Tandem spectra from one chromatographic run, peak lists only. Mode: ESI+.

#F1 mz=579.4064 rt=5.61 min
strong (>30%): 279.193 280.196 301.172 320.229
medium (5-30%): 151.036 173.125 207.170 213.168 217.050 259.275 279.729 281.199 289.100 295.159 302.180 302.218 305.158 319.138 319.224 321.182 322.230 323.217 325.170 325.199 326.181 355.376 357.210 463.270 532.250 545.311 547.345 548.370 558.402 558.548 576.407 577.331

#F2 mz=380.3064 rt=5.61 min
strong (>30%): 279.193 313.168
medium (5-30%): 95.016 132.086 146.107 183.116 199.113 206.115 210.140 217.126 221.132 244.169 251.096 263.133 267.205 271.146 278.227 280.192 281.147 281.207 295.157 301.172 302.174 303.188 313.911 314.170 317.212 330.239 345.209 348.162 361.071 362.203 362.267 365.163 377.654 378.238

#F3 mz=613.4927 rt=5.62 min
strong (>30%): 279.193 357.240 358.244
medium (5-30%): 280.197 325.211
weak (<5%): 141.074 260.113 283.185 295.201 304.123 319.225 326.218 335.152 355.175 357.144 359.214 359.243 361.230 538.388

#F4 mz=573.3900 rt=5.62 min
strong (>30%): 279.194 319.225
medium (5-30%): 169.021 175.074 178.027 193.030 198.050 198.069 225.178 237.131 259.183 280.194 281.195 301.213 315.193 316.194 317.148 317.208 318.214 319.138 320.232 449.231 545.378 571.324
weak (<5%): 105.069 137.030 219.098 221.150 253.131 255.184 283.134 320.149 493.279 557.388 557.434 559.390

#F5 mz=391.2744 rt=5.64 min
strong (>30%): 216.138 279.192 280.197
medium (5-30%): 111.116 113.132 135.118 143.147 148.076 150.062 161.098 164.090 167.102 177.030 195.102 210.117 217.143 227.067 228.084 231.139 235.133 263.135 279.151 282.204 295.157 301.178 304.085 315.189 329.137 333.180 342.206 345.205 346.206 355.092 358.270 368.151 389.235

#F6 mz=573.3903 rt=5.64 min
strong (>30%): 279.194 301.215 317.209 319.224
medium (5-30%): 64.046 141.074 151.078 155.081 165.129 169.101 199.110 200.049 280.195 281.112 299.196 301.175 315.193 317.151 318.165 318.207 319.139 320.232 321.143 322.162 329.215 334.210 365.205 387.278 399.188 420.254 472.677 495.265 511.202 525.355 559.404 571.332

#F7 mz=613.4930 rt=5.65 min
strong (>30%): 279.195 357.241
medium (5-30%): 148.118 280.197 302.171 315.160 319.220 354.201 355.197 358.242 359.228 361.199 611.309
weak (<5%): 101.083 131.086 133.101 144.094 157.107 221.080 243.107 279.117 280.246 281.209 306.160 325.194 335.127 344.167 351.180 359.051 360.220 361.889 439.278 441.186 488.200 538.305 581.318

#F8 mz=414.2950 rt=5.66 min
strong (>30%): 199.096 240.100 281.135 364.223 396.248 411.273 412.277
medium (5-30%): 156.042 179.141 198.090 199.071 200.099 224.111 231.086 269.137 282.139 293.048 301.174 309.171 313.169 317.204 320.250 342.242 343.243 351.068 355.107 362.855 365.224 366.240 381.193 382.241 389.474 394.277 397.254 398.256 412.764

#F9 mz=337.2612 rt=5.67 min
strong (>30%): 100.083 103.059 113.063 127.853 130.977 139.076 143.083 145.070 146.103 159.112 161.134 165.162 180.113 181.056 206.131 218.204 228.108 234.147 237.144 238.052 256.269 263.124 263.204 276.199 279.197 281.142 283.161 301.216 303.232 309.155 313.164 314.165 319.226 320.234 335.189 335.223

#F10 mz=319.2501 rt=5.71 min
strong (>30%): 317.209
medium (5-30%): 112.150 154.074 161.151 202.038 243.135 261.073 301.211 317.249
weak (<5%): 97.966 121.062 122.107 135.114 137.028 145.106 159.112 169.101 175.142 177.134 225.089 225.121 226.171 227.141 231.133 239.093 241.104 261.190 263.127 263.170 264.133 268.087 279.180 287.153 289.211 314.161 317.393

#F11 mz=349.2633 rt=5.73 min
strong (>30%): 347.220
medium (5-30%): 95.053 105.076 129.053 131.088 153.089 179.112 186.019 189.090 189.124 195.097 222.128 223.164 231.157 233.099 242.115 254.186 265.144 266.171 279.099 285.251 287.167 291.245 295.167 297.112 303.188 305.245 307.184 308.060 315.190 320.136 329.144 332.200 335.087 338.710 347.163

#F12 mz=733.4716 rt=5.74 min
strong (>30%): 180.997 205.159 289.175 301.179 348.217 380.281 396.250 397.273 406.230 407.174 442.235 731.396
medium (5-30%): 181.997 189.085 221.144 222.122 252.157 305.196 313.178 315.202 349.229 354.181 371.108 373.233 397.733 409.293 410.292 437.149 443.182 475.265 481.264 546.303 595.247 610.948 613.352 701.435

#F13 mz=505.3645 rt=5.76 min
strong (>30%): 112.076 115.052 117.065 134.054 178.091 188.034 201.128 213.058 235.162 236.125 251.119 264.156 265.163 266.142 317.174 331.149 376.159 385.194 393.218 428.254 429.271 474.244
medium (5-30%): 195.137 238.076 238.113 246.017 285.110 303.145 334.099 381.204 437.070 446.220 452.184 472.227 488.117 502.330

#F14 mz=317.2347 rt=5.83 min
strong (>30%): 301.212 315.194
medium (5-30%): 137.097

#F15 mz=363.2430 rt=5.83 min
strong (>30%): 249.145 265.143
medium (5-30%): 127.055 137.061 138.034 158.961 163.105 165.086 180.114 191.072 191.102 199.146 210.131 216.183 220.144 222.154 223.039 233.126 235.131 236.145 247.129 250.153 251.121 251.143 252.144 270.147 279.117 287.322 290.182 294.158 305.174 329.222 343.222 349.236 355.189 361.232

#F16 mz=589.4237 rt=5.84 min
strong (>30%): 279.192 317.208 333.171 335.221 351.181 573.384
medium (5-30%): 133.101 149.095 171.101 189.154 207.103 251.150 263.127 277.215 280.197 295.155 295.239 302.175 311.107 313.170 318.211 319.234 334.178 335.320 336.220 337.201 337.228 352.188 353.180 369.188 475.319 544.305 568.269 574.381 575.392 587.345

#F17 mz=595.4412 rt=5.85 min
strong (>30%): 301.176 339.189
medium (5-30%): 279.191 302.176 314.168 337.201 340.195 341.207 357.202 593.405
weak (<5%): 119.082 140.141 173.060 239.105 241.153 247.145 282.194 293.214 296.224 301.101 318.232 319.181 325.201 343.217 355.232 389.156 407.243 421.121 543.355 554.271 569.275 574.393 575.382 576.388 577.413 593.171

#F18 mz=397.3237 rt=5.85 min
strong (>30%): 317.208
medium (5-30%): 113.026 169.083 213.176 225.148 231.058 251.206 254.183 278.227 283.183 299.151 301.087 301.187 318.213 319.220 321.241 339.170 351.192 379.284 395.235
weak (<5%): 98.037 199.070 213.057 239.161 249.145 277.043 318.251 321.126 322.251 342.113 351.161 357.243 359.187 369.212 381.235 395.267

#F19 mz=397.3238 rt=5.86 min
strong (>30%): 317.209 318.210
medium (5-30%): 94.874 96.076 113.020 123.078 127.035 140.141 151.153 153.097 169.087 178.059 181.059 202.975 204.972 205.164 215.128 217.076 247.257 255.050 255.145 259.035 270.199 282.980 283.187 295.183 297.196 319.220 320.220 321.243 322.247 323.222 379.272 380.326 381.165 395.235

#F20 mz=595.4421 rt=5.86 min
strong (>30%): 301.174 339.189
medium (5-30%): 147.114 196.044 213.022 258.120 279.190 280.191 281.137 295.153 302.177 313.166 317.210 318.207 321.223 335.188 335.220 340.192 341.204 354.195 356.333 357.204 545.782 574.376 593.338 593.396
weak (<5%): 191.116 234.073 263.125 287.136 295.228 306.156 319.173 356.209 407.251 441.227

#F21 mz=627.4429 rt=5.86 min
strong (>30%): 317.208
medium (5-30%): 147.117 151.087 155.083 183.175 199.149 207.067 215.110 239.182 250.148 258.117 259.176 263.136 264.127 265.104 295.149 301.180 313.171 318.210 319.225 335.215 336.257 337.187 339.188 343.211 351.189 352.186 357.248 363.139 369.197 371.158 501.288 551.360 552.357 607.358 625.391

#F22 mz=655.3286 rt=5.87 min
strong (>30%): 317.207 363.213 577.244
medium (5-30%): 136.974 165.055 177.075 263.167 265.143 318.213 340.195 341.208 343.221 347.179 351.182 357.199 357.238 359.214 360.262 399.212 471.331 497.279 505.212 517.219 523.230 536.186 548.238 562.229 567.255 578.248 581.237 591.251 605.245 625.351 635.364 637.260 653.387

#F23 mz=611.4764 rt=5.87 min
strong (>30%): 317.208
medium (5-30%): 279.190 301.173 318.210 319.219 357.239 358.237
weak (<5%): 178.062 226.102 229.078 251.206 263.135 272.077 280.193 285.258 295.153 296.197 297.009 305.192 320.230 325.219 355.162 357.195 359.183 359.220 373.192 421.223 520.221 537.377 551.987 609.397

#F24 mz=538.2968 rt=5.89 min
strong (>30%): 279.193
medium (5-30%): 280.197 281.196 520.242
weak (<5%): 165.068 176.133 180.043 195.045 209.118 236.145 245.103 247.165 253.198 257.098 264.137 280.249 288.123 294.060 311.072 313.176 323.164 326.160 339.256 347.090 373.166 378.249 399.700 433.259 440.262 477.287 490.232 490.295 497.331 502.272 504.344 507.752

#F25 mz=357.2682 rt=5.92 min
strong (>30%): 279.194 280.193
medium (5-30%): 221.152 299.212 355.199
weak (<5%): 87.978 111.079 114.091 115.077 139.034 145.092 153.127 159.066 161.132 163.105 173.136 174.101 174.987 229.088 229.149 239.167 255.092 257.159 265.246 266.104 271.123 278.958 280.066 281.198 308.246 311.128 317.208 324.108 333.144 339.194 339.297

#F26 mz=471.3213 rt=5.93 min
strong (>30%): 119.047 143.148 163.115 170.106 174.027 174.088 233.130 249.076 267.137 270.098 277.106 279.133 279.194 288.193 295.040 296.066 296.125 312.154 313.033 321.166 328.035 332.930 333.286 335.203 370.085 395.086 398.217 399.222 415.205 417.133 435.195 437.199 440.233 464.166 469.075 469.209

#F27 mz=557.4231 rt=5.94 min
strong (>30%): 301.175
medium (5-30%): 265.178 302.176 317.204 537.372
weak (<5%): 64.038 187.071 189.036 189.173 193.049 241.169 257.130 269.144 280.195 296.039 299.167 301.095 303.180 305.176 305.202 318.217 331.204 342.199 381.067 411.228 429.151 430.145 462.264 463.287 554.219 555.224 555.281

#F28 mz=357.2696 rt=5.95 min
strong (>30%): 279.193
medium (5-30%): 161.132 280.195
weak (<5%): 107.079 111.046 119.089 145.101 147.122 151.112 159.001 165.160 172.046 174.109 182.113 182.151 195.114 195.139 215.142 221.144 237.109 240.070 247.239 249.821 252.913 257.174 271.127 280.148 281.139 281.187 285.117 299.196 304.668 313.170 317.212 329.140 355.192

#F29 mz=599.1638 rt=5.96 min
strong (>30%): 301.175
medium (5-30%): 134.891 149.026 161.096 165.124 171.827 189.168 194.049 206.052 239.170 246.136 248.957 257.136 265.166 279.074 282.037 302.074 302.179 303.180 305.208 309.212 309.260 317.211 339.185 341.204 344.239 358.203 379.202 427.196 463.241 468.046 470.710 578.136 588.769 596.172 597.307

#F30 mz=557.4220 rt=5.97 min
strong (>30%): 301.175
medium (5-30%): 265.179 302.177
weak (<5%): 74.044 180.079 182.817 189.151 193.055 201.134 207.183 217.079 233.146 235.101 253.134 263.187 263.219 268.126 269.144 281.166 286.153 295.817 297.884 301.027 303.179 304.380 305.145 305.211 314.260 315.178 317.149 317.207 370.158 426.731 447.280 513.314 555.356

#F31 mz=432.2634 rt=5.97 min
strong (>30%): 99.044 137.870 149.025 153.006 176.026 183.884 195.952 199.012 199.059 200.066 240.804 241.085 264.136 281.149 287.163 295.160 297.167 309.043 313.125 313.171 318.209 321.259 325.173 331.240 334.832 341.683 355.253 357.249 371.219 373.219 384.776 393.139 393.194 395.178 410.248 429.321

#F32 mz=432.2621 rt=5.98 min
strong (>30%): 371.205 399.210

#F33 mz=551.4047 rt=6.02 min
strong (>30%): 263.132 281.142 295.159 296.160 313.167 314.174 331.177
medium (5-30%): 97.970 109.065 133.039 144.943 147.047 153.070 158.164 158.893 217.132 223.099 237.151 245.050 251.131 263.274 270.151 282.143 293.242 297.158 299.147 332.185 336.684 339.131 364.190 368.093 385.201 420.722 475.181 491.336 493.279

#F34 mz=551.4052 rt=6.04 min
strong (>30%): 263.134 281.144 295.159 301.174 313.168
medium (5-30%): 135.044 161.144 171.120 177.120 194.088 207.113 229.062 237.067 251.134 253.176 273.112 279.192 282.146 292.203 295.226 296.163 299.150 315.704 317.156 328.724 331.185 336.192 378.077 405.162 418.211 430.138 521.307 528.451 535.322 537.379 543.442

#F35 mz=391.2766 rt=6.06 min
strong (>30%): 279.193 304.199 305.207 321.203 345.203 373.234 374.240 389.230
medium (5-30%): 109.026 133.063 149.022 179.101 207.132 208.145 221.154 231.171 240.193 250.147 276.204 277.175 280.197 287.193 290.184 301.172 301.212 303.192 305.251 313.160 315.195 317.204 333.199 334.155 345.161 346.204 372.231 375.253

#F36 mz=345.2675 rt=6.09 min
strong (>30%): 153.129 289.170 301.183 327.228 343.222
medium (5-30%): 112.074 119.080 123.083 135.076 136.035 149.132 172.963 175.145 187.112 195.142 204.051 210.131 211.142 233.085 242.202 263.136 267.143 278.210 279.104 288.152 289.305 295.187 303.110 309.202 309.235 314.193 315.174 324.183 327.268 329.242 343.167

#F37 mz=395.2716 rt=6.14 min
strong (>30%): 267.154 317.206
medium (5-30%): 109.098 121.062 121.104 140.144 151.849 157.102 158.109 189.080 199.107 211.133 245.119 265.149 286.172 297.129 310.110 313.164 314.182 315.350 318.201 319.157 319.220 320.128 325.161 327.124 327.235 329.210 331.674 334.166 340.095 350.281 351.202 358.237 379.280 393.266

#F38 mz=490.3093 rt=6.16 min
strong (>30%): 163.110 175.070 278.174 304.187 305.188 487.306 488.254
medium (5-30%): 99.081 109.068 137.100 159.111 175.113 235.127 261.110 269.222 295.168 305.243 309.200 313.274 321.233 323.216 329.204 330.212 333.170 390.122 391.129 411.197 413.262 414.200 415.214 424.183 427.239 430.255 466.234 487.248 488.337

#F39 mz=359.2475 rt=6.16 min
strong (>30%): 279.192
medium (5-30%): 76.884 105.069 115.112 139.034 155.108 182.156 185.144 187.126 194.073 195.064 197.093 197.149 199.149 223.140 243.116 245.153 247.076 261.124 262.148 280.194 281.194 289.921 301.169 306.257 311.120 317.198 322.240 328.251 332.196 340.231 343.199 356.386 357.149 357.238 357.279

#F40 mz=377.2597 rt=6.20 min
strong (>30%): 279.194 331.186 332.191
medium (5-30%): 122.096 135.039 148.084 156.094 181.057 193.022 197.116 209.111 209.157 211.061 224.137 248.138 250.139 255.165 275.165 279.108 289.181 295.151 297.219 301.139 301.178 308.910 315.238 317.169 325.116 325.665 333.196 335.255 343.242 357.244 361.248 375.240 375.265

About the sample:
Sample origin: Cyanobacteria
Acquired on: maXis
Preparation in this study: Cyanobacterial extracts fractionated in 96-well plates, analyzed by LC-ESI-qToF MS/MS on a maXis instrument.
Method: LC-ESI-qToF MS/MS, maXis
Project: Cyanobacteria
MassIVE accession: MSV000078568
